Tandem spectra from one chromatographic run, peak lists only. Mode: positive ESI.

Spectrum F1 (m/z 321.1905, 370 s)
<peaks>
319.226  0.77
319.129  1.00
306.156  0.75
279.183  0.72
265.148  0.65
188.135  0.88
135.120  0.67
133.103  0.72
130.024  0.74
127.113  0.61
</peaks>

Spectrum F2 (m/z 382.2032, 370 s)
<peaks>
363.335  0.77
335.155  0.72
306.135  0.69
296.198  0.70
295.237  1.00
267.177  0.72
237.218  0.74
225.076  0.89
173.080  0.87
135.083  0.74
</peaks>

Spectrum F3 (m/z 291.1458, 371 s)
<peaks>
289.123  0.75
246.100  0.78
245.099  0.68
233.095  0.65
164.086  0.60
160.135  1.00
160.113  0.79
144.109  0.74
142.128  0.88
96.059  0.66
</peaks>

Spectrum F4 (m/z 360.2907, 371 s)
<peaks>
358.654  0.42
358.137  0.54
343.329  0.52
342.333  1.00
325.372  0.54
324.322  0.60
299.162  0.53
261.099  0.61
256.712  0.48
135.088  0.46
</peaks>

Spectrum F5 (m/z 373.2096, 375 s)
<peaks>
371.166  0.66
335.170  0.64
330.291  0.71
311.211  1.00
301.884  0.66
282.275  0.80
271.092  0.64
211.131  0.66
183.925  0.93
149.097  0.70
</peaks>

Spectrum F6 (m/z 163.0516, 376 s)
<peaks>
163.050  0.40
161.108  0.53
160.803  0.42
146.080  0.32
133.080  0.29
133.041  0.37
125.991  0.22
119.103  0.41
106.043  0.40
105.039  1.00
</peaks>

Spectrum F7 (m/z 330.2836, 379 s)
<peaks>
313.323  0.40
312.321  1.00
301.677  0.45
294.317  0.39
283.054  0.35
177.170  0.45
160.985  0.35
122.105  0.45
119.089  0.39
108.059  0.47
</peaks>

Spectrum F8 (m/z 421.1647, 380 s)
<peaks>
419.287  1.00
419.244  0.47
419.142  0.56
393.264  0.48
378.169  0.46
336.107  0.44
330.175  0.49
199.062  0.49
146.988  0.67
139.883  0.42
</peaks>

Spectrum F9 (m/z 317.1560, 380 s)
<peaks>
315.267  0.88
301.103  0.65
297.248  0.95
266.092  0.58
257.105  0.82
241.223  1.00
239.119  0.73
200.026  0.60
184.155  0.93
103.054  0.63
</peaks>

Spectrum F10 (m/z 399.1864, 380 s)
<peaks>
397.241  0.39
366.689  0.40
357.204  0.38
322.285  0.33
301.210  0.33
299.161  1.00
283.261  0.71
243.100  0.62
210.773  0.34
149.097  0.33
</peaks>

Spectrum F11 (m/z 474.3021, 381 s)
<peaks>
471.314  0.71
456.362  0.70
431.248  0.45
426.216  0.54
425.223  0.46
371.173  0.51
323.239  0.58
236.149  1.00
221.143  0.47
159.120  0.53
</peaks>

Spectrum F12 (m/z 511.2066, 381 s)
<peaks>
509.696  0.87
410.088  0.89
393.177  1.00
355.202  0.87
343.168  0.87
311.202  0.95
233.156  0.89
210.063  1.00
156.094  0.87
140.081  0.87
</peaks>

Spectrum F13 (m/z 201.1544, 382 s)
<peaks>
199.191  0.89
199.126  0.89
195.072  0.80
177.152  0.80
158.965  0.70
157.105  0.81
154.005  1.00
131.109  0.83
102.062  0.87
95.089  0.85
</peaks>

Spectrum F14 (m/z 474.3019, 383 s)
<peaks>
411.229  0.82
382.154  0.81
344.226  0.82
326.223  0.84
261.093  0.81
243.168  0.75
197.106  0.75
160.985  0.75
145.107  1.00
132.106  0.87
</peaks>

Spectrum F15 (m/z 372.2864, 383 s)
<peaks>
332.203  0.72
331.355  0.62
331.174  0.60
329.134  0.67
311.214  1.00
278.210  0.60
278.133  0.60
255.989  0.67
237.224  0.60
227.096  0.61
</peaks>

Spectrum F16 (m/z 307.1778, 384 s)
<peaks>
305.209  0.95
305.088  0.78
266.163  0.85
255.092  1.00
212.147  0.89
191.145  0.89
179.051  0.73
153.854  0.80
123.046  0.78
119.087  0.84
</peaks>

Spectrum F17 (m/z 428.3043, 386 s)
<peaks>
426.354  0.68
426.274  0.43
353.269  0.27
321.171  0.27
309.281  1.00
245.190  0.26
157.110  0.36
123.082  0.26
121.103  0.28
100.082  0.29
</peaks>

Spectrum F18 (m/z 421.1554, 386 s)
<peaks>
419.277  0.19
419.248  0.25
419.154  0.17
389.335  0.17
385.219  0.18
359.355  0.17
342.268  0.48
341.269  1.00
331.180  0.21
105.074  0.17
</peaks>

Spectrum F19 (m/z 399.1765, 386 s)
<peaks>
388.283  0.32
349.215  0.24
335.294  0.25
319.283  1.00
289.154  0.24
283.095  0.23
221.158  0.27
183.869  0.25
178.962  0.29
151.098  0.42
</peaks>

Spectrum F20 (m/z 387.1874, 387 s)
<peaks>
385.326  0.57
384.742  0.47
366.716  0.37
361.191  0.46
328.698  0.42
313.774  0.37
296.206  0.40
274.185  1.00
145.103  0.42
144.102  0.59
</peaks>

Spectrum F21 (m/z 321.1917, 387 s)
<peaks>
319.224  1.00
319.116  0.27
303.151  0.28
297.183  0.23
277.139  0.31
255.941  0.23
239.141  0.42
231.182  0.23
223.125  0.31
206.787  0.25
</peaks>

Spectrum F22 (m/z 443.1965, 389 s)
<peaks>
431.252  0.16
424.322  0.20
364.310  0.41
363.311  1.00
347.176  0.22
340.724  0.17
329.264  0.16
238.151  0.18
195.127  0.24
136.924  0.18
</peaks>

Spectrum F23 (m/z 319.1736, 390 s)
<peaks>
317.295  0.82
317.149  0.95
302.154  0.82
280.155  0.95
277.181  1.00
245.158  0.79
233.155  0.93
214.114  0.80
208.117  0.79
89.977  0.84
</peaks>

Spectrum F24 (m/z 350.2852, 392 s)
<peaks>
334.183  0.76
309.336  0.70
306.180  0.75
302.046  0.65
293.175  0.81
281.142  0.79
243.062  1.00
193.062  0.65
136.056  0.71
123.084  0.70
</peaks>

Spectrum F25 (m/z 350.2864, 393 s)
<peaks>
348.259  0.94
325.199  0.66
305.178  0.75
277.838  0.74
267.229  0.89
251.074  0.70
246.135  0.62
235.214  1.00
199.171  0.83
100.074  0.64
</peaks>

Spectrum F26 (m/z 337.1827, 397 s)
<peaks>
335.308  0.77
335.228  0.59
321.214  0.87
307.837  0.72
299.183  0.84
297.176  1.00
265.722  0.56
243.867  0.64
223.208  1.00
177.086  0.69
</peaks>

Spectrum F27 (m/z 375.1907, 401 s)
<peaks>
373.276  1.00
368.918  0.69
320.205  0.67
281.159  0.54
280.695  0.72
265.093  0.63
229.161  0.61
221.114  0.93
202.179  0.78
165.168  0.68
</peaks>

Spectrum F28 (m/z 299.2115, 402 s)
<peaks>
261.222  1.00
233.231  0.58
167.139  0.77
167.110  0.58
147.119  0.63
137.105  0.72
135.125  0.67
125.139  0.60
118.998  0.57
107.087  0.88
</peaks>

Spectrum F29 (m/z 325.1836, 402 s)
<peaks>
323.252  1.00
310.307  0.76
291.198  0.79
243.246  0.79
217.122  0.74
211.172  0.80
198.198  0.92
190.785  0.91
132.079  0.79
129.091  0.77
</peaks>

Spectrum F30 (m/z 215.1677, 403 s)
<peaks>
213.070  0.88
157.105  0.96
145.043  0.98
139.154  0.86
139.112  0.92
131.006  1.00
112.123  0.96
103.076  0.86
91.062  0.86
80.920  0.94
</peaks>

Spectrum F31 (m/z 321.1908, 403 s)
<peaks>
319.228  1.00
319.141  0.23
285.244  0.29
275.161  0.21
272.076  0.23
217.134  0.22
200.051  0.22
191.178  0.22
188.163  0.22
182.111  0.27
</peaks>

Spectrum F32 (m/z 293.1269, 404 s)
<peaks>
291.188  0.39
275.210  0.43
253.134  0.35
250.217  0.47
237.046  0.53
235.162  0.35
160.135  1.00
146.097  0.37
130.999  0.39
107.085  0.57
</peaks>

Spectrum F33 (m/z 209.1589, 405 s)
<peaks>
192.178  0.51
191.178  0.55
187.116  0.65
167.100  0.64
164.119  0.51
149.998  0.61
149.138  0.68
121.101  1.00
108.086  0.57
95.086  0.57
</peaks>

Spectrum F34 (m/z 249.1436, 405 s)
<peaks>
249.146  1.00
247.106  0.43
237.092  0.39
227.098  0.43
209.085  0.78
205.062  0.34
181.051  0.45
117.072  0.38
114.027  0.36
110.979  0.38
</peaks>

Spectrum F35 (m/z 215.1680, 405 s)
<peaks>
213.112  0.60
209.094  0.63
208.071  0.72
195.180  0.81
176.070  0.73
156.009  0.73
131.104  0.60
123.940  1.00
115.075  0.66
109.106  0.76
</peaks>

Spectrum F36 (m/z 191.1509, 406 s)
<peaks>
171.109  0.46
163.148  0.46
150.957  0.65
149.135  1.00
135.118  0.60
</peaks>

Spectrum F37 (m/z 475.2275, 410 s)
<peaks>
473.344  1.00
467.249  0.05
366.228  0.04
332.218  0.04
310.184  0.04
259.164  0.07
251.194  0.04
227.210  0.04
187.222  0.04
182.017  0.04
</peaks>

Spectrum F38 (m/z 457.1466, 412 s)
<peaks>
455.341  0.80
441.375  1.00
431.103  0.97
414.299  1.00
377.264  0.85
319.191  0.92
228.198  0.81
223.997  0.81
175.089  0.90
149.090  0.83
</peaks>

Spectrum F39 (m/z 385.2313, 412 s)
<peaks>
363.252  0.93
361.221  0.82
357.234  0.84
326.238  0.73
311.276  0.84
297.014  1.00
282.265  0.75
273.072  0.84
239.196  0.82
228.069  0.93
</peaks>

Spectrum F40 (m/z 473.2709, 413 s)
<peaks>
471.445  0.84
471.311  1.00
413.236  0.94
291.236  0.84
289.178  0.77
221.137  0.73
213.162  0.75
166.974  0.73
128.059  0.75
123.084  0.76
</peaks>

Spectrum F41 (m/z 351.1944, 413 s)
<peaks>
349.188  1.00
333.245  0.57
323.157  0.57
316.799  0.50
313.745  0.51
233.140  0.50
230.072  0.71
207.105  0.58
153.008  0.62
112.030  0.49
</peaks>

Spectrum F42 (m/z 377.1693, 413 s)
<peaks>
375.258  0.96
375.226  1.00
375.187  0.64
357.257  0.64
348.731  0.74
329.170  0.57
311.205  0.65
299.252  0.61
206.129  0.54
123.922  0.57
</peaks>

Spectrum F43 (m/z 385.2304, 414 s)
<peaks>
385.235  0.80
366.217  1.00
342.232  0.78
341.694  0.91
339.234  0.83
327.133  0.96
324.188  0.87
316.746  0.93
247.154  0.98
163.022  0.87
</peaks>

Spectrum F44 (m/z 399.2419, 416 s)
<peaks>
397.268  0.88
379.304  0.75
371.729  0.66
342.667  0.91
334.318  0.77
306.139  0.92
273.134  0.69
202.064  1.00
131.013  0.70
125.093  0.69
</peaks>

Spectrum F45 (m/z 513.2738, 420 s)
<peaks>
511.321  0.57
505.454  0.50
494.112  0.44
438.186  0.48
397.269  0.45
350.747  0.41
348.749  0.62
348.243  1.00
255.215  0.40
227.129  0.40
</peaks>

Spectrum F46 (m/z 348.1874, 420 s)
<peaks>
346.230  0.70
329.271  0.61
317.674  0.81
305.161  0.73
285.178  0.64
271.144  0.78
197.218  0.66
161.142  1.00
140.109  0.66
131.008  0.82
</peaks>

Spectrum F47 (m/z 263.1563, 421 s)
<peaks>
261.132  1.00
242.108  0.27
224.038  0.29
221.123  0.25
220.945  0.22
201.171  0.21
156.042  0.25
151.033  0.23
136.987  0.21
85.013  0.22
</peaks>

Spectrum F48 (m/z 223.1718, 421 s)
<peaks>
205.196  1.00
193.116  0.43
184.115  0.41
184.110  0.71
165.000  0.33
135.121  0.34
130.999  0.37
121.114  0.33
119.055  0.40
101.954  0.44
</peaks>

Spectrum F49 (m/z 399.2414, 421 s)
<peaks>
397.313  0.59
397.271  1.00
367.753  0.46
359.208  0.40
355.247  0.41
311.291  0.54
293.172  0.39
279.157  0.43
223.056  0.43
183.979  0.43
</peaks>

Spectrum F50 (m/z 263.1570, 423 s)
<peaks>
261.134  1.00
261.100  0.56
259.119  0.56
243.140  0.74
212.153  0.75
210.967  0.57
197.121  0.76
163.144  0.54
161.134  0.63
121.098  0.68
</peaks>

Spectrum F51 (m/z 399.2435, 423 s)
<peaks>
399.246  0.81
396.222  0.79
333.274  0.77
317.674  0.84
279.149  0.79
271.217  0.81
233.213  0.86
205.031  0.89
177.157  0.77
95.088  1.00
</peaks>

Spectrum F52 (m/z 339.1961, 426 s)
<peaks>
337.111  0.89
321.335  0.91
294.123  0.78
286.969  0.85
281.189  0.83
279.165  0.80
253.071  1.00
217.035  0.74
196.110  0.72
172.957  0.76
</peaks>

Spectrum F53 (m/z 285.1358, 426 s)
<peaks>
283.215  0.82
281.920  0.93
268.089  0.83
241.211  0.74
237.832  0.85
224.207  0.96
221.194  1.00
206.205  0.85
202.126  0.89
170.979  0.96
</peaks>

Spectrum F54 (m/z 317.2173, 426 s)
<peaks>
315.224  0.53
315.180  0.57
303.200  0.45
300.251  0.51
299.252  0.49
239.147  0.49
226.227  0.54
225.224  1.00
212.142  0.46
109.105  0.44
</peaks>

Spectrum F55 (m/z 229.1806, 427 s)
<peaks>
227.174  0.73
209.121  0.78
198.114  0.77
197.118  0.72
184.104  0.72
176.134  0.87
145.931  0.78
119.973  1.00
97.108  0.80
95.085  0.88
</peaks>

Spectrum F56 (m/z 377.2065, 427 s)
<peaks>
375.239  0.81
375.129  1.00
333.278  0.77
323.275  0.77
313.136  0.87
289.147  0.79
247.066  0.72
219.056  0.89
156.161  0.96
130.995  0.89
</peaks>

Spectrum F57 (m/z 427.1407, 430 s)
<peaks>
417.493  0.81
404.869  0.78
345.191  0.78
279.709  0.88
267.278  0.81
217.072  1.00
204.985  0.78
164.180  0.81
142.944  0.79
110.103  0.90
</peaks>

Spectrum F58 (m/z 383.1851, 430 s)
<peaks>
362.209  0.24
322.270  0.26
321.253  0.26
294.133  0.34
191.062  0.26
187.030  0.27
136.973  0.35
127.034  0.27
115.039  0.24
107.074  1.00
</peaks>

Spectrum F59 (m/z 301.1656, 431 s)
<peaks>
299.117  0.95
285.169  0.82
272.178  0.68
200.877  0.87
195.136  0.66
158.971  1.00
137.103  0.79
131.020  0.69
119.089  0.73
111.124  0.68
</peaks>

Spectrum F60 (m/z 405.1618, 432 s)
<peaks>
403.282  1.00
364.356  0.16
326.274  0.18
325.270  0.51
292.177  0.17
289.178  0.17
285.170  0.37
267.162  0.20
266.203  0.17
149.012  0.18
</peaks>

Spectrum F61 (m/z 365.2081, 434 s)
<peaks>
363.255  0.96
363.188  1.00
346.264  0.98
325.135  0.85
323.157  0.74
321.153  0.67
302.140  0.78
301.200  0.67
299.186  0.67
231.185  0.76
</peaks>

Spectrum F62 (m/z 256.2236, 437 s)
<peaks>
252.976  0.83
223.057  0.81
215.197  0.77
197.191  0.73
197.118  0.79
181.158  1.00
178.035  0.92
167.141  0.96
131.006  0.71
100.094  0.98
</peaks>

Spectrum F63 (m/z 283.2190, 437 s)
<peaks>
244.838  0.38
243.218  0.39
237.227  1.00
220.215  0.38
219.211  0.61
149.133  0.42
139.063  0.51
135.122  0.50
125.128  0.44
121.100  0.38
</peaks>

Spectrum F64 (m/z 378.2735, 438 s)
<peaks>
378.272  1.00
360.258  0.63
351.222  0.66
333.289  0.59
328.857  0.65
304.129  0.58
238.157  0.63
201.055  0.61
150.003  0.60
145.103  0.55
</peaks>

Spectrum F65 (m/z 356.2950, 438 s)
<peaks>
354.266  0.09
339.349  0.30
338.342  1.00
321.321  0.23
313.303  0.08
295.880  0.08
213.216  0.08
109.098  0.08
85.975  0.08
75.931  0.08
</peaks>

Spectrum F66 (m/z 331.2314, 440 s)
<peaks>
319.045  0.23
313.273  1.00
293.182  0.27
289.154  0.22
288.975  0.23
268.161  0.27
239.244  0.21
221.225  0.28
151.151  0.21
95.086  0.22
</peaks>

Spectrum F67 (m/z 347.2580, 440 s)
<peaks>
347.255  1.00
345.068  0.19
324.260  0.24
313.721  0.20
271.227  0.20
253.229  0.12
237.237  0.22
197.988  0.16
156.104  0.21
108.845  0.12
</peaks>

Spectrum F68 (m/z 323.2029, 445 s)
<peaks>
321.235  1.00
321.146  0.09
320.198  0.11
289.259  0.13
277.220  0.15
217.210  0.10
194.131  0.14
189.185  0.12
165.130  0.14
160.993  0.10
</peaks>

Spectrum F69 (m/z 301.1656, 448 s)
<peaks>
299.197  1.00
271.220  0.29
270.942  0.29
254.222  0.29
235.878  0.29
232.084  0.64
226.926  0.27
188.133  0.32
113.101  0.27
95.088  0.29
</peaks>

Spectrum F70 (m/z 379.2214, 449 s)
<peaks>
379.218  0.92
361.763  0.94
339.080  0.88
303.769  0.94
299.159  1.00
294.134  0.90
293.175  0.83
291.165  0.83
133.021  0.85
82.093  0.85
</peaks>

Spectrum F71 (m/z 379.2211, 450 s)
<peaks>
377.260  0.65
369.752  0.81
337.224  0.63
311.198  0.65
301.145  0.76
284.305  0.63
227.153  1.00
188.830  0.75
181.003  0.63
178.854  0.70
</peaks>

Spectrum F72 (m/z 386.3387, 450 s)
<peaks>
384.187  0.46
369.393  0.29
369.372  0.29
368.393  1.00
338.395  0.38
338.363  0.32
338.341  0.29
299.203  0.27
290.978  0.28
179.067  0.37
</peaks>

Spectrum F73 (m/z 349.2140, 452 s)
<peaks>
347.245  0.86
277.181  0.76
243.047  0.66
236.921  0.75
223.068  0.58
207.119  0.92
205.142  0.88
181.054  0.83
154.034  1.00
96.998  0.58
</peaks>

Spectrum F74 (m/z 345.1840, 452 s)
<peaks>
343.315  0.35
343.216  1.00
300.185  0.58
289.215  0.40
288.109  0.35
265.193  0.39
223.208  0.39
214.126  0.40
184.174  0.47
111.120  0.37
</peaks>

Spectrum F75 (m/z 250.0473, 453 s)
<peaks>
233.085  0.40
232.076  1.00
231.214  0.29
204.085  0.17
203.070  0.20
202.066  0.15
176.065  0.21
125.095  0.13
113.930  0.15
102.044  0.13
</peaks>

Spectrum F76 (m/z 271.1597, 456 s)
<peaks>
217.190  0.71
209.939  0.87
209.190  0.65
198.134  0.77
178.163  0.73
167.149  0.67
166.985  1.00
149.136  0.37
145.100  0.79
87.069  0.81
</peaks>

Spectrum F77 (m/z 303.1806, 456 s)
<peaks>
301.128  0.78
300.745  0.37
297.801  0.45
282.178  0.82
257.044  0.65
237.209  0.63
236.973  0.75
230.166  0.80
219.224  1.00
98.107  0.90
</peaks>

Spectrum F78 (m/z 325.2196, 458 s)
<peaks>
307.199  0.86
287.144  0.64
279.254  1.00
272.753  0.62
264.235  0.71
261.232  0.62
259.212  0.82
199.009  0.80
118.881  0.61
111.118  0.70
</peaks>

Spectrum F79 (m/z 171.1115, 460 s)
<peaks>
169.098  0.72
168.085  0.72
130.017  0.68
124.959  0.40
124.100  1.00
113.945  0.77
</peaks>

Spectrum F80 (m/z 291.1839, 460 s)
<peaks>
289.214  0.36
289.151  0.32
265.216  0.33
262.952  0.37
248.141  0.25
160.136  1.00
116.116  0.36
109.103  0.26
98.101  0.32
92.118  0.32
</peaks>

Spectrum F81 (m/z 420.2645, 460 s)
<peaks>
415.272  0.26
382.256  0.37
353.262  0.38
350.257  0.30
349.178  0.26
334.169  0.41
324.235  0.27
315.108  0.26
290.262  0.36
171.142  1.00
</peaks>

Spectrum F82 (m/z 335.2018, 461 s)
<peaks>
333.241  1.00
333.196  0.61
333.160  0.57
327.116  0.65
319.189  0.61
307.196  0.57
195.072  0.61
142.110  0.69
110.979  0.78
98.101  0.62
</peaks>

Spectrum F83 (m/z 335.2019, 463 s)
<peaks>
320.198  0.74
315.196  1.00
278.303  0.81
239.039  0.94
212.986  0.96
185.023  0.74
172.955  0.89
137.068  0.80
128.991  0.81
123.084  0.89
</peaks>

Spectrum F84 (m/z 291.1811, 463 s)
<peaks>
289.293  0.27
289.134  0.27
267.161  0.26
227.093  0.29
161.139  0.42
161.069  0.45
160.137  1.00
137.140  0.40
97.110  0.30
95.094  0.25
</peaks>

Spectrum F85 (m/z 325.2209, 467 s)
<peaks>
280.235  0.77
279.233  1.00
248.962  0.62
245.243  0.58
195.100  0.49
184.139  0.49
183.140  0.92
142.131  0.54
141.131  0.92
95.090  0.56
</peaks>

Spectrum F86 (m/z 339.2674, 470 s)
<peaks>
337.280  0.56
337.223  0.44
337.200  1.00
312.126  0.34
303.311  0.42
299.317  0.35
294.718  0.34
294.243  0.35
257.239  0.65
178.120  0.38
</peaks>

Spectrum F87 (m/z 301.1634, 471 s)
<peaks>
259.258  0.15
258.252  1.00
258.194  0.11
257.247  0.21
240.246  0.18
239.237  0.16
238.222  0.20
188.185  0.12
145.124  0.30
105.878  0.11
</peaks>

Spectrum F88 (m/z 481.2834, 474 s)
<peaks>
479.341  1.00
467.353  0.76
462.293  0.64
411.245  0.75
393.816  0.64
345.235  0.67
249.242  0.79
227.099  0.72
188.116  0.70
103.010  0.63
</peaks>

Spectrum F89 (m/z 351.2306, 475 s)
<peaks>
349.311  0.44
349.186  0.71
331.306  1.00
328.178  0.37
283.121  0.39
263.107  0.38
217.083  0.42
185.177  0.50
167.072  0.39
113.101  0.33
</peaks>

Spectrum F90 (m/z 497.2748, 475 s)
<peaks>
495.342  1.00
495.290  0.81
444.784  0.62
425.296  0.56
406.336  0.58
288.204  0.73
219.103  0.57
173.080  0.60
126.978  0.61
97.072  0.58
</peaks>

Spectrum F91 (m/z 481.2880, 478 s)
<peaks>
481.283  1.00
479.346  0.90
478.263  0.67
381.303  0.68
345.214  0.56
322.171  0.57
315.921  0.72
279.164  0.56
227.130  0.60
223.138  0.68
</peaks>

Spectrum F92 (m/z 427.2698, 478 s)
<peaks>
425.296  0.78
393.357  1.00
385.230  0.66
383.346  0.66
377.245  0.71
254.174  0.85
202.882  0.69
194.944  0.71
171.093  0.72
134.999  0.65
</peaks>

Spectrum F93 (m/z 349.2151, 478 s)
<peaks>
347.302  0.54
347.257  1.00
318.985  0.42
313.213  0.48
290.964  0.34
285.174  0.41
213.088  0.48
210.167  0.36
175.885  0.33
95.046  0.42
</peaks>

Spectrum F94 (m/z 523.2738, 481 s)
<peaks>
521.341  1.00
520.353  0.14
453.190  0.14
353.281  0.15
235.169  0.13
212.098  0.13
178.014  0.14
161.959  0.15
132.132  0.14
112.946  0.15
</peaks>

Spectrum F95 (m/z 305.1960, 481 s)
<peaks>
303.221  0.60
303.193  0.85
303.100  0.66
286.241  0.53
272.135  0.53
268.177  0.58
188.024  0.85
181.137  0.75
153.134  1.00
123.128  0.53
</peaks>

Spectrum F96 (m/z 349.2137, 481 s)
<peaks>
347.253  1.00
341.956  0.49
305.248  0.59
290.829  0.51
277.030  0.69
228.102  0.66
210.793  0.53
153.016  0.61
119.083  0.49
102.093  0.55
</peaks>

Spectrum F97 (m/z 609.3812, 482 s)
<peaks>
607.453  0.46
606.841  0.28
606.377  0.33
599.306  0.36
589.432  0.27
523.293  0.26
327.227  1.00
326.229  0.37
221.135  0.26
157.098  0.27
</peaks>

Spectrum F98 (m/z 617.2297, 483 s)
<peaks>
615.552  0.47
615.409  0.41
598.527  0.51
427.365  1.00
393.379  0.46
317.256  0.43
305.210  0.44
149.027  0.40
142.943  0.80
122.097  0.42
</peaks>

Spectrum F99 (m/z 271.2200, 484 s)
<peaks>
252.246  0.79
215.039  0.75
195.170  0.79
190.005  0.79
173.156  0.90
167.147  1.00
158.992  0.90
151.148  0.93
140.119  0.74
135.116  0.80
</peaks>

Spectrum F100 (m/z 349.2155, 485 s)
<peaks>
347.317  0.86
347.224  0.91
347.128  0.79
347.091  0.86
337.898  0.77
330.190  1.00
329.023  0.73
309.204  0.73
291.702  0.73
123.086  0.82
</peaks>

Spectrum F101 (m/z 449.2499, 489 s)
<peaks>
447.325  1.00
411.295  0.55
385.098  0.74
374.783  0.84
276.202  0.71
191.054  0.55
173.133  0.62
173.075  0.72
144.071  0.81
99.909  0.65
</peaks>

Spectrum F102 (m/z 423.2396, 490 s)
<peaks>
421.293  0.78
403.325  0.44
403.245  0.48
392.716  0.45
385.235  1.00
366.251  0.45
352.372  0.54
228.954  0.51
218.918  0.47
179.147  0.52
</peaks>

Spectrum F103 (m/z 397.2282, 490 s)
<peaks>
395.368  1.00
395.272  0.32
395.208  0.29
353.255  0.33
352.272  0.29
337.155  0.35
298.268  0.31
295.966  0.43
285.252  0.32
129.073  0.33
</peaks>

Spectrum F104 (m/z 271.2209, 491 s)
<peaks>
261.959  0.83
235.236  0.77
191.178  0.78
187.165  0.77
177.173  0.91
159.140  0.78
145.119  0.78
111.084  1.00
103.080  0.84
101.068  0.80
</peaks>

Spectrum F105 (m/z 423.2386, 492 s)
<peaks>
421.316  0.81
421.242  1.00
419.818  0.90
403.297  0.86
385.228  0.85
353.244  0.80
323.261  0.80
273.177  0.80
203.248  1.00
103.044  0.80
</peaks>

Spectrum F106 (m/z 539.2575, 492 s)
<peaks>
536.388  1.00
523.283  0.77
494.401  0.87
479.373  0.80
312.288  0.80
261.135  0.97
181.057  0.85
180.094  0.75
173.080  0.75
133.104  0.84
</peaks>

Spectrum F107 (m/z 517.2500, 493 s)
<peaks>
515.407  0.67
515.354  1.00
514.360  0.62
492.822  0.57
469.554  0.46
444.298  0.48
416.282  0.49
317.175  0.44
210.140  0.47
203.186  0.55
</peaks>

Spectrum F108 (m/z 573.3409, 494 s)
<peaks>
571.412  1.00
571.377  0.66
570.368  0.62
570.308  0.60
569.881  0.73
530.246  0.61
492.085  0.58
401.318  0.64
232.130  0.65
181.095  0.61
</peaks>

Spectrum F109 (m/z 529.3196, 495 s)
<peaks>
398.385  1.00
317.196  0.81
309.996  0.88
246.838  0.78
211.111  0.78
189.169  0.97
173.088  0.86
153.068  0.95
124.047  0.88
123.044  0.78
</peaks>

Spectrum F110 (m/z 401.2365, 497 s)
<peaks>
399.303  0.89
399.271  0.85
384.029  0.83
361.332  0.74
341.291  0.98
303.228  0.98
280.996  0.72
184.999  0.87
159.117  0.96
129.986  1.00
</peaks>

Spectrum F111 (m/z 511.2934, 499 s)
<peaks>
509.652  0.56
509.324  1.00
336.754  0.30
267.151  0.35
263.201  0.26
203.183  0.41
191.175  0.29
188.103  0.32
129.992  0.27
119.088  0.27
</peaks>

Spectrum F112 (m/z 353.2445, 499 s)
<peaks>
351.285  0.26
351.217  0.40
331.305  1.00
296.675  0.21
187.051  0.21
173.083  0.22
161.137  0.21
154.111  0.21
133.092  0.22
113.084  0.41
</peaks>

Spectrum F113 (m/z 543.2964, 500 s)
<peaks>
541.402  0.78
529.448  0.68
524.668  1.00
524.007  0.98
366.800  0.73
349.274  0.75
337.086  0.67
188.095  0.80
173.138  0.75
123.044  0.80
</peaks>

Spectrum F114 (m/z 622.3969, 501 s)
<peaks>
619.357  1.00
618.399  0.85
531.391  0.98
451.387  1.00
407.356  0.85
384.130  0.88
367.353  0.85
353.314  0.85
277.218  0.87
261.106  0.83
</peaks>

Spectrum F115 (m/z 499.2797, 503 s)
<peaks>
497.365  0.63
497.255  0.69
496.316  0.99
496.310  1.00
496.239  0.69
437.316  0.63
400.278  0.69
387.143  0.61
362.972  0.63
249.924  0.62
</peaks>

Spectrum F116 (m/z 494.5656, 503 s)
<peaks>
492.871  0.68
492.358  0.65
492.291  0.77
491.375  1.00
477.354  0.72
464.415  0.80
394.853  0.73
353.288  0.69
188.980  0.97
135.097  0.63
</peaks>

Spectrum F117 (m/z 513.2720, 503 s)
<peaks>
511.371  0.96
497.370  0.54
454.348  0.53
451.129  0.62
301.166  0.62
283.188  1.00
247.016  0.56
217.096  0.58
203.180  0.56
191.189  0.52
</peaks>

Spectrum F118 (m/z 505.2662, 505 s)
<peaks>
503.327  1.00
502.961  0.96
502.279  0.76
473.379  0.67
375.289  0.78
282.128  0.80
251.077  0.67
249.161  0.76
197.082  0.82
174.038  0.80
</peaks>

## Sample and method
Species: Homo sapiens
Mass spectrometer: maXis
Study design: Skin swabs from many body sites of two healthy volunteers were analysed by LC-MS/MS to map the molecular composition of the skin surface in 3D. Beauty products used by the subjects and blanks are also included.
Material: skin swab
Method: electrospray ionization (positive), C18 reverse phase, maXis Impact
Clinical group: healthy
Extract: ethanol-water (1:1)
Study: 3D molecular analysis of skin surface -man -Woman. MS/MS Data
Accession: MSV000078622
